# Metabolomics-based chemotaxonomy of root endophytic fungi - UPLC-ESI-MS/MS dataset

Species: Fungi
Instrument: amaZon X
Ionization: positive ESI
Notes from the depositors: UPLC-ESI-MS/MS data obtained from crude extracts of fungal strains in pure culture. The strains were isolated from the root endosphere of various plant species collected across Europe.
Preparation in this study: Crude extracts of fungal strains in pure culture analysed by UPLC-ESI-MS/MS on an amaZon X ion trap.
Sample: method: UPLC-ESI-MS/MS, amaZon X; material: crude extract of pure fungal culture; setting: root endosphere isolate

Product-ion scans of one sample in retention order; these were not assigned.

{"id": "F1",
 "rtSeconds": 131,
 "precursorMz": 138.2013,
 "Mz": [108.021, 118.032, 121.003, 122.147],
 "intensity": [9, 66, 100, 20]}

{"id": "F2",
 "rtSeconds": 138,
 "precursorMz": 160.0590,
 "Mz": [114.869, 115.070, 116.990, 128.922, 129.928, 141.940, 157.928],
 "intensity": [100, 41, 17, 12, 31, 26, 31]}

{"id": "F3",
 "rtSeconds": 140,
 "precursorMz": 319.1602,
 "Mz": [156.091, 186.995, 201.063, 203.006, 205.004, 205.942, 211.031, 216.998, 230.966, 231.995, 233.055, 248.999, 249.989, 255.068, 257.051, 258.072, 265.017, 266.135, 267.000, 267.951, 272.889, 275.126, 283.031, 284.063, 299.221, 300.159, 301.059, 302.043],
 "intensity": [2, 2, 3, 4, 6, 3, 3, 8, 29, 4, 4, 9, 2, 8, 7, 4, 7, 3, 18, 2, 2, 2, 90, 16, 33, 6, 100, 15]}

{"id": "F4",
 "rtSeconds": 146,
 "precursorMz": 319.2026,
 "Mz": [175.002, 187.057, 202.970, 204.965, 215.010, 217.019, 230.983, 232.009, 233.917, 248.963, 255.086, 257.061, 258.007, 260.882, 265.099, 266.990, 268.014, 283.045, 284.016, 290.023, 291.022, 295.896, 296.328, 297.189, 299.215, 300.105, 301.039, 302.049],
 "intensity": [2, 3, 3, 3, 3, 10, 27, 6, 2, 7, 4, 7, 5, 2, 7, 16, 2, 70, 12, 3, 2, 8, 3, 3, 31, 9, 100, 20]}

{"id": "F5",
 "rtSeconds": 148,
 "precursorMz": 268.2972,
 "Mz": [114.048, 120.141, 131.048, 139.001, 149.991, 165.949, 185.835, 188.855, 189.990, 191.046, 195.085, 201.954, 206.091, 207.102, 207.875, 223.025, 224.978, 233.075, 234.024, 235.897, 238.023, 243.881, 248.089, 248.779, 249.055, 249.988, 251.015, 257.292],
 "intensity": [22, 30, 35, 33, 29, 25, 21, 29, 25, 25, 23, 29, 23, 31, 23, 24, 52, 25, 37, 24, 33, 20, 53, 25, 94, 100, 62, 24]}

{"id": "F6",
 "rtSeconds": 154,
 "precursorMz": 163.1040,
 "Mz": [116.080, 117.055, 118.006, 119.012, 135.073, 142.897, 143.885, 144.974, 145.977, 147.053, 160.866],
 "intensity": [1, 62, 14, 6, 12, 11, 13, 100, 22, 26, 7]}

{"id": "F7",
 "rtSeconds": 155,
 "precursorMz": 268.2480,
 "Mz": [109.069, 146.939, 172.022, 173.084, 176.992, 179.079, 190.928, 194.084, 203.996, 206.948, 207.135, 208.907, 220.918, 224.013, 231.087, 233.957, 234.899, 236.064, 236.952, 238.022, 238.990, 247.956, 249.067, 250.050, 251.059, 257.085, 264.054, 265.803],
 "intensity": [12, 18, 12, 12, 20, 13, 14, 17, 20, 27, 12, 13, 34, 18, 42, 19, 23, 14, 13, 24, 13, 65, 100, 27, 36, 27, 14, 13]}

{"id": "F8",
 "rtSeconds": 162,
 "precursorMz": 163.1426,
 "Mz": [106.072, 116.974, 117.954, 133.084, 134.944, 143.115, 143.864, 144.992, 145.967],
 "intensity": [2, 100, 33, 29, 62, 53, 14, 70, 81]}

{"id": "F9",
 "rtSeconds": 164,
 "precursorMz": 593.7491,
 "Mz": [307.930, 323.178, 341.172, 342.247, 348.217, 375.038, 375.940, 377.943, 378.816, 395.959, 412.020, 413.948, 414.250, 414.825, 493.963, 514.799, 518.197, 531.960, 534.204, 538.424, 554.389, 555.930, 557.130, 558.766, 572.802, 574.179, 574.853, 575.148],
 "intensity": [31, 24, 25, 25, 22, 52, 25, 76, 56, 95, 40, 34, 24, 29, 23, 25, 27, 39, 22, 26, 25, 30, 38, 25, 32, 100, 67, 46]}

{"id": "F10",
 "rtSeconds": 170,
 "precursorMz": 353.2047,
 "Mz": [316.946, 317.954, 333.019, 334.126, 334.974, 335.923],
 "intensity": [15, 2, 1, 3, 100, 13]}

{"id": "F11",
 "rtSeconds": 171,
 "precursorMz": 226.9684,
 "Mz": [109.020, 111.102, 125.076, 129.084, 142.084, 146.022, 160.955, 161.191, 165.058, 167.002, 168.042, 179.898, 180.928, 182.975, 183.212, 184.025, 184.831, 191.053, 196.991, 198.959, 207.023, 208.178, 208.901, 209.074, 211.928, 223.803, 224.959, 225.203],
 "intensity": [3, 2, 1, 1, 2, 2, 4, 1, 2, 100, 2, 3, 1, 37, 4, 2, 3, 1, 4, 1, 17, 2, 4, 5, 2, 2, 3, 3]}

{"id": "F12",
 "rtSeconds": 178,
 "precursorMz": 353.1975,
 "Mz": [316.982, 318.005, 334.153, 334.935, 335.940],
 "intensity": [18, 4, 5, 100, 15]}

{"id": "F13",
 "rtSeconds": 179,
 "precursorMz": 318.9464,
 "Mz": [137.076, 160.947, 187.040, 189.100, 190.798, 202.942, 205.004, 215.060, 217.004, 230.979, 232.049, 232.970, 248.954, 255.057, 257.086, 258.018, 260.954, 261.960, 265.087, 266.972, 267.911, 275.163, 283.054, 284.031, 299.241, 300.234, 301.042, 302.019],
 "intensity": [2, 3, 5, 3, 2, 5, 5, 3, 10, 26, 2, 4, 10, 3, 10, 5, 59, 7, 8, 14, 5, 2, 75, 9, 24, 9, 100, 8]}

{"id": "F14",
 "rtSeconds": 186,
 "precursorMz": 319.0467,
 "Mz": [102.047, 186.977, 189.005, 192.041, 202.990, 204.961, 217.013, 218.990, 220.970, 230.972, 232.041, 233.028, 241.026, 248.954, 255.016, 257.058, 258.055, 260.963, 261.936, 265.032, 266.984, 267.971, 283.091, 284.051, 299.210, 300.153, 301.069, 302.109],
 "intensity": [4, 7, 2, 3, 5, 6, 7, 3, 3, 22, 4, 3, 3, 10, 5, 10, 9, 48, 6, 5, 12, 3, 72, 8, 33, 5, 100, 16]}

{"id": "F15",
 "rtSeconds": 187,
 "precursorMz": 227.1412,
 "Mz": [109.050, 122.024, 123.053, 125.022, 132.990, 161.993, 164.911, 165.959, 166.987, 179.866, 181.012, 182.053, 182.979, 183.777, 184.048, 187.923, 191.166, 192.116, 192.957, 201.897, 207.007, 208.060, 208.779, 209.074, 211.053],
 "intensity": [2, 4, 2, 3, 2, 6, 7, 3, 100, 1, 4, 1, 42, 1, 5, 3, 3, 1, 3, 2, 35, 3, 3, 8, 2]}

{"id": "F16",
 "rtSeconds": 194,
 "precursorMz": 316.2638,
 "Mz": [102.078, 103.046, 123.067, 124.160, 128.079, 133.023, 160.022, 177.958, 184.049, 187.931, 188.970, 227.272, 252.241, 254.987, 255.974, 257.966, 260.959, 269.166, 273.960, 279.088, 291.740, 292.843, 294.227, 296.144, 297.000, 297.197, 298.019, 299.101],
 "intensity": [100, 3, 22, 4, 4, 2, 2, 5, 7, 2, 2, 3, 2, 5, 3, 3, 56, 3, 2, 2, 2, 4, 2, 2, 7, 2, 3, 9]}

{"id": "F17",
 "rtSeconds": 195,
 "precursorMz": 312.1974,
 "Mz": [104.991, 117.109, 137.074, 143.021, 145.040, 146.040, 162.100, 175.042, 176.069, 176.987, 177.985, 179.052, 186.022, 187.967, 188.968, 205.959, 207.155, 223.003, 237.105, 252.893, 267.935, 269.898, 282.909, 292.098, 293.096, 294.112, 295.018, 295.307],
 "intensity": [1, 5, 1, 2, 61, 4, 3, 4, 4, 100, 7, 2, 1, 50, 5, 3, 2, 1, 1, 2, 2, 2, 1, 2, 3, 4, 3, 1]}

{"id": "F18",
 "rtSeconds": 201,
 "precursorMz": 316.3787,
 "Mz": [102.084, 103.116, 114.990, 123.045, 124.134, 128.071, 133.007, 151.977, 184.138, 223.208, 238.918, 255.060, 260.930, 268.964, 274.875, 283.921, 292.823, 293.216, 293.985, 294.732, 295.359, 296.085, 296.878, 297.123, 297.919, 298.221, 299.109, 299.955],
 "intensity": [100, 3, 5, 27, 4, 5, 4, 3, 6, 3, 2, 4, 29, 3, 4, 4, 4, 2, 5, 4, 3, 4, 5, 3, 2, 4, 19, 2]}

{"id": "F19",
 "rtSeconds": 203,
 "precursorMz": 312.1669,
 "Mz": [109.048, 117.008, 123.096, 135.065, 138.856, 144.977, 149.020, 151.083, 175.078, 176.973, 178.010, 187.971, 188.864, 226.005, 237.093, 252.951, 266.118, 276.964, 279.989, 283.025, 284.193, 289.926, 291.996, 293.048, 294.040, 294.959, 295.217, 295.959],
 "intensity": [5, 13, 5, 7, 5, 77, 6, 5, 5, 100, 9, 64, 5, 5, 9, 8, 8, 9, 6, 6, 5, 6, 19, 22, 21, 7, 7, 8]}

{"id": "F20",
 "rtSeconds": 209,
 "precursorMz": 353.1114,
 "Mz": [307.082, 316.951, 318.007, 333.113, 334.106, 334.941, 335.996],
 "intensity": [2, 17, 4, 1, 4, 100, 14]}

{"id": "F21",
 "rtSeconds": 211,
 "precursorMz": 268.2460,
 "Mz": [122.022, 123.081, 139.085, 140.946, 150.968, 169.100, 174.972, 205.884, 208.033, 209.110, 220.067, 220.998, 222.101, 222.942, 224.015, 225.089, 229.928, 230.751, 231.042, 233.014, 234.009, 235.080, 239.005, 247.980, 249.005, 250.042, 250.992, 255.209],
 "intensity": [15, 19, 21, 59, 17, 16, 18, 21, 32, 14, 22, 15, 13, 23, 40, 17, 17, 18, 19, 33, 16, 22, 38, 100, 70, 98, 82, 14]}

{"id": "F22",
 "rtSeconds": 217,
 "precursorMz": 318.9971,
 "Mz": [187.023, 188.957, 205.052, 216.978, 230.993, 231.973, 241.009, 248.965, 255.005, 257.079, 257.961, 258.168, 260.943, 261.985, 265.007, 265.159, 267.018, 271.997, 283.064, 284.035, 287.013, 289.013, 290.027, 291.001, 299.156, 300.038, 301.048, 302.085],
 "intensity": [3, 3, 5, 5, 32, 4, 4, 8, 4, 14, 5, 3, 29, 3, 7, 4, 23, 8, 82, 10, 3, 5, 3, 3, 22, 9, 100, 12]}

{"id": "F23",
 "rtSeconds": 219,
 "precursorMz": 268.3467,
 "Mz": [112.075, 135.110, 137.021, 149.004, 167.990, 181.969, 182.948, 192.998, 194.095, 204.903, 207.071, 208.924, 220.963, 222.156, 223.146, 224.856, 230.970, 231.961, 233.054, 234.961, 238.906, 239.056, 241.046, 248.046, 249.090, 250.033, 250.803, 251.079],
 "intensity": [14, 29, 24, 19, 14, 15, 14, 19, 15, 17, 34, 16, 14, 39, 16, 35, 22, 20, 19, 50, 18, 15, 13, 73, 87, 100, 16, 32]}

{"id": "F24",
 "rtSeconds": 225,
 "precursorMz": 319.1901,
 "Mz": [156.065, 187.003, 203.005, 204.943, 212.971, 217.095, 218.937, 231.001, 231.998, 248.970, 250.033, 256.000, 257.075, 258.013, 259.039, 261.006, 261.951, 265.038, 266.953, 275.128, 283.038, 284.066, 286.007, 289.915, 299.135, 300.078, 301.041, 302.011],
 "intensity": [3, 2, 4, 4, 2, 6, 2, 38, 5, 8, 2, 2, 11, 4, 3, 9, 3, 9, 15, 3, 70, 11, 3, 2, 23, 12, 100, 13]}

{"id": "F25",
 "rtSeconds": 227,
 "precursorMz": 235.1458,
 "Mz": [117.015, 119.073, 126.927, 131.091, 138.973, 140.927, 147.079, 151.075, 157.034, 159.022, 161.044, 173.089, 174.011, 175.038, 176.044, 185.054, 186.991, 189.040, 191.045, 193.037, 199.022, 203.061, 205.029, 206.911, 213.991, 214.948, 216.009, 217.049],
 "intensity": [14, 13, 10, 26, 53, 14, 41, 9, 59, 100, 21, 11, 16, 47, 20, 40, 12, 93, 71, 36, 12, 85, 15, 32, 9, 17, 34, 41]}

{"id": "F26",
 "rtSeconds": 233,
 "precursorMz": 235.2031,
 "Mz": [131.055, 137.074, 138.967, 141.979, 144.161, 147.160, 149.061, 151.025, 157.016, 159.056, 160.984, 163.132, 173.011, 174.996, 176.046, 177.020, 179.054, 185.009, 187.147, 189.070, 191.080, 193.049, 203.026, 205.017, 207.070, 214.993, 215.995, 216.964],
 "intensity": [22, 10, 39, 18, 10, 28, 13, 16, 34, 76, 13, 16, 16, 40, 38, 12, 11, 43, 19, 100, 57, 27, 60, 25, 35, 58, 29, 41]}

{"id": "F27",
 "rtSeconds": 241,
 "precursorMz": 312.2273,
 "Mz": [115.069, 117.003, 137.027, 142.955, 145.025, 146.011, 162.019, 174.974, 175.976, 176.970, 177.965, 187.981, 188.989, 206.017, 206.968, 267.005, 294.008],
 "intensity": [1, 4, 1, 1, 60, 7, 2, 3, 2, 100, 8, 59, 5, 2, 2, 1, 1]}

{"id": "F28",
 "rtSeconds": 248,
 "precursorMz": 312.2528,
 "Mz": [117.091, 137.031, 144.985, 145.995, 174.992, 176.002, 176.990, 177.960, 187.972, 188.970, 190.955, 192.040, 206.011, 215.024, 219.013, 239.045, 254.147, 266.135, 268.091, 269.081, 279.014, 281.000, 283.115, 284.102, 291.992, 293.054, 293.976, 294.997],
 "intensity": [8, 4, 75, 5, 7, 2, 100, 4, 80, 5, 2, 2, 3, 2, 3, 2, 5, 3, 4, 3, 3, 2, 3, 3, 4, 7, 6, 9]}

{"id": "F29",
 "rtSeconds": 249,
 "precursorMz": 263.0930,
 "Mz": [148.838, 157.893, 173.897, 175.859, 177.006, 203.007, 203.926, 204.915, 214.974, 216.987, 217.861, 219.110, 221.131, 221.860, 230.874, 231.025, 232.074, 233.938, 234.939, 242.023, 242.961, 243.931, 244.128, 244.964, 246.037, 247.818, 251.959, 260.803],
 "intensity": [6, 15, 6, 5, 6, 8, 18, 7, 10, 28, 18, 12, 5, 12, 5, 4, 10, 26, 12, 6, 5, 15, 8, 100, 21, 18, 6, 5]}

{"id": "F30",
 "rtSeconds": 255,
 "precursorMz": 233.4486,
 "Mz": [101.928, 122.991, 133.077, 135.084, 139.069, 148.954, 152.991, 156.988, 165.866, 172.053, 172.974, 173.957, 175.094, 175.835, 176.025, 183.178, 185.959, 188.053, 188.959, 189.991, 190.896, 201.049, 202.021, 204.993, 213.104, 214.019, 215.064, 216.037],
 "intensity": [23, 19, 13, 21, 44, 9, 15, 13, 27, 18, 35, 56, 100, 20, 35, 10, 11, 16, 33, 44, 21, 15, 12, 35, 71, 11, 61, 68]}

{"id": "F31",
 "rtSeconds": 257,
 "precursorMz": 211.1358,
 "Mz": [105.140, 112.022, 134.949, 137.141, 149.053, 151.006, 161.022, 162.920, 163.191, 167.036, 179.013, 180.981, 183.057, 190.987, 191.915, 192.989],
 "intensity": [17, 13, 14, 15, 13, 29, 11, 11, 37, 18, 8, 16, 10, 100, 34, 34]}

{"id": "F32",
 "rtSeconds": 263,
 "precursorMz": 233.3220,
 "Mz": [128.990, 138.926, 139.152, 145.007, 147.128, 156.986, 158.069, 160.071, 161.109, 161.968, 172.109, 172.912, 174.045, 174.994, 175.897, 186.991, 188.037, 189.043, 190.964, 200.987, 202.954, 204.049, 205.070, 213.012, 213.965, 215.014],
 "intensity": [7, 7, 5, 11, 5, 9, 100, 7, 9, 5, 12, 12, 15, 24, 7, 13, 7, 18, 20, 12, 12, 26, 8, 33, 28, 72]}

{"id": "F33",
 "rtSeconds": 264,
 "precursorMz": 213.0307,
 "Mz": [113.022, 114.031, 134.865, 138.053, 141.053, 155.010, 162.895, 169.137, 174.928, 183.031, 193.086, 194.991, 195.960],
 "intensity": [16, 7, 4, 7, 2, 10, 2, 3, 2, 24, 13, 100, 4]}

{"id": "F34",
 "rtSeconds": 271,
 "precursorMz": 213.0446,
 "Mz": [106.990, 114.088, 151.136, 163.147, 169.084, 179.051, 183.058, 186.116, 193.092, 194.139, 195.003],
 "intensity": [16, 17, 39, 13, 100, 15, 100, 25, 44, 54, 23]}

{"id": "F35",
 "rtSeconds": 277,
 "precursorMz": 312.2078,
 "Mz": [116.976, 144.994, 145.970, 174.961, 176.993, 177.970, 187.904, 188.150, 291.953],
 "intensity": [2, 14, 2, 2, 100, 12, 1, 1, 1]}

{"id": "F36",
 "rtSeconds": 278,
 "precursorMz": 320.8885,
 "Mz": [177.039, 188.958, 216.991, 230.977, 232.033, 232.882, 242.919, 244.026, 244.999, 249.014, 255.986, 257.089, 258.926, 260.940, 261.926, 263.014, 266.972, 270.961, 271.924, 275.028, 275.922, 283.114, 284.036, 289.004, 301.047, 302.089, 302.989, 304.051],
 "intensity": [4, 5, 6, 19, 5, 3, 50, 8, 8, 7, 3, 6, 3, 26, 7, 3, 18, 30, 3, 5, 3, 62, 13, 4, 100, 24, 41, 3]}

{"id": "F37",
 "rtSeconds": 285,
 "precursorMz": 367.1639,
 "Mz": [316.975, 317.989, 334.956, 335.968, 336.920, 348.957, 349.949],
 "intensity": [51, 6, 100, 16, 2, 12, 2]}

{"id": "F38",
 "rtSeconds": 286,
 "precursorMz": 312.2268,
 "Mz": [106.928, 145.053, 146.959, 176.985, 177.969, 178.928, 187.980, 192.990, 219.201, 227.022, 234.022, 236.897, 237.170, 240.956, 257.064, 265.084, 267.103, 275.022, 277.053, 282.990, 283.834, 285.114, 292.293, 292.996, 294.101, 295.090],
 "intensity": [4, 15, 5, 100, 20, 4, 15, 5, 7, 4, 6, 6, 5, 7, 3, 5, 7, 3, 4, 4, 5, 3, 6, 4, 5, 7]}

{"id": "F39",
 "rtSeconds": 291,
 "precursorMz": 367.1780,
 "Mz": [316.949, 317.953, 334.959, 335.915, 336.941, 348.953, 349.977],
 "intensity": [53, 9, 100, 19, 2, 11, 2]}

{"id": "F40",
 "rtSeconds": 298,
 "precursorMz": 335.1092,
 "Mz": [195.010, 197.044, 219.028, 241.108, 254.116, 258.007, 260.916, 271.034, 273.017, 273.936, 275.054, 275.950, 279.078, 286.140, 288.963, 289.948, 290.239, 290.902, 297.935, 298.988, 303.009, 315.033, 316.047, 316.933, 317.970, 318.870, 330.062, 333.002],
 "intensity": [1, 1, 1, 1, 2, 1, 5, 2, 3, 2, 2, 2, 2, 1, 30, 7, 2, 8, 2, 2, 3, 8, 8, 100, 14, 2, 1, 3]}

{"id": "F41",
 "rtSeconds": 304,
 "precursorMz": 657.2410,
 "Mz": [388.992, 486.074, 487.090, 504.092, 504.930, 621.099, 622.103, 637.204, 638.019, 638.246, 639.104, 640.072],
 "intensity": [2, 7, 3, 8, 1, 13, 9, 1, 2, 1, 100, 36]}

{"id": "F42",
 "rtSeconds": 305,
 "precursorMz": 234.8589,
 "Mz": [122.109, 122.942, 130.980, 133.027, 135.055, 138.983, 145.100, 147.077, 156.932, 159.068, 161.102, 163.008, 165.037, 173.016, 173.206, 173.950, 175.007, 177.006, 184.981, 189.040, 190.997, 191.929, 203.024, 205.108, 207.066, 215.005, 215.988, 217.062],
 "intensity": [5, 8, 15, 9, 6, 17, 8, 7, 6, 31, 11, 9, 7, 5, 6, 18, 15, 25, 6, 25, 100, 6, 9, 17, 11, 11, 61, 47]}

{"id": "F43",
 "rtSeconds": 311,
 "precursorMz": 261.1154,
 "Mz": [110.991, 129.834, 158.908, 164.959, 175.115, 177.116, 188.941, 189.037, 190.005, 193.146, 200.022, 201.960, 202.971, 203.928, 216.907, 217.822, 219.000, 219.977, 220.990, 221.927, 231.177, 231.960, 233.991, 241.117, 242.147, 242.970, 243.982, 251.054],
 "intensity": [4, 4, 26, 6, 4, 3, 39, 6, 8, 3, 3, 6, 8, 10, 16, 14, 100, 12, 5, 3, 2, 4, 3, 9, 8, 70, 8, 17]}

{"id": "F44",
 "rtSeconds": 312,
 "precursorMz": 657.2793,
 "Mz": [215.123, 310.050, 311.074, 312.061, 313.031, 336.018, 340.077, 379.000, 428.140, 445.068, 455.029, 459.077, 460.123, 461.097, 486.107, 487.122, 488.138, 495.027, 504.139, 519.145, 606.926, 621.093, 622.074, 637.115, 638.143, 639.097, 640.102, 640.402],
 "intensity": [3, 27, 4, 18, 4, 3, 2, 3, 3, 9, 3, 2, 16, 5, 15, 11, 4, 2, 9, 3, 3, 63, 18, 3, 12, 100, 42, 3]}

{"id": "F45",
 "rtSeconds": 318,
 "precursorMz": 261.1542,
 "Mz": [147.037, 170.211, 174.985, 176.093, 181.000, 187.085, 188.990, 190.955, 191.959, 192.931, 193.036, 198.976, 201.113, 206.866, 215.061, 217.853, 218.059, 218.981, 221.037, 221.855, 231.032, 233.034, 235.897, 240.997, 241.957, 242.948, 244.071, 245.952],
 "intensity": [5, 4, 7, 7, 4, 4, 12, 52, 3, 16, 4, 6, 5, 4, 6, 4, 4, 100, 7, 4, 4, 8, 5, 4, 16, 65, 10, 5]}

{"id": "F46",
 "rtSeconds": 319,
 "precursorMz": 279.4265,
 "Mz": [151.065, 162.960, 207.982, 219.014, 234.933, 246.941, 247.935, 250.862, 251.898, 252.305, 260.001, 260.958, 261.959, 270.093],
 "intensity": [1, 1, 4, 5, 10, 100, 5, 1, 1, 1, 2, 62, 4, 1]}

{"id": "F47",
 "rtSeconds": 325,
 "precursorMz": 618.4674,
 "Mz": [323.019, 324.055, 357.062, 364.018, 365.008, 453.122, 454.137, 455.125, 481.122, 482.108, 483.073, 488.077, 489.063, 490.098, 599.171],
 "intensity": [2, 1, 2, 3, 1, 8, 3, 1, 77, 26, 5, 100, 31, 6, 1]}

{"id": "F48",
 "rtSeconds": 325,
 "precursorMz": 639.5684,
 "Mz": [196.176, 270.030, 298.980, 336.050, 377.997, 443.065, 460.076, 461.044, 461.309, 462.053, 475.095, 477.050, 486.111, 487.960, 503.138, 504.077, 516.087, 517.067, 535.061, 539.251, 607.079, 620.129, 621.148, 622.094, 623.091, 624.134, 625.069, 626.095],
 "intensity": [12, 11, 20, 11, 12, 17, 26, 99, 10, 41, 12, 11, 14, 16, 45, 14, 15, 18, 11, 10, 18, 37, 100, 76, 49, 19, 36, 11]}

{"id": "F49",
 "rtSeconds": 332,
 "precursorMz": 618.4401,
 "Mz": [200.954, 255.989, 297.060, 298.036, 299.045, 315.062, 316.062, 357.091, 358.124, 364.062, 423.139, 453.166, 455.138, 460.053, 461.146, 462.116, 481.119, 482.129, 483.089, 488.059, 488.489, 489.051, 490.092, 600.884, 602.061],
 "intensity": [2, 1, 5, 7, 2, 3, 2, 24, 7, 3, 1, 3, 1, 3, 2, 2, 100, 20, 3, 53, 1, 14, 4, 2, 2]}

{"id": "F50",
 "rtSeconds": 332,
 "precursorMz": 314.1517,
 "Mz": [117.007, 144.959, 176.989, 177.956, 295.034, 296.033],
 "intensity": [1, 13, 100, 11, 1, 1]}

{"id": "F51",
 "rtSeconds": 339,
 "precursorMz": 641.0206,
 "Mz": [351.059, 460.163, 461.141, 486.087, 487.048, 488.094, 489.096, 504.074, 505.993, 515.099, 577.174, 621.138, 622.158, 623.074, 624.089],
 "intensity": [2, 1, 2, 20, 7, 17, 7, 8, 1, 1, 1, 4, 4, 100, 27]}
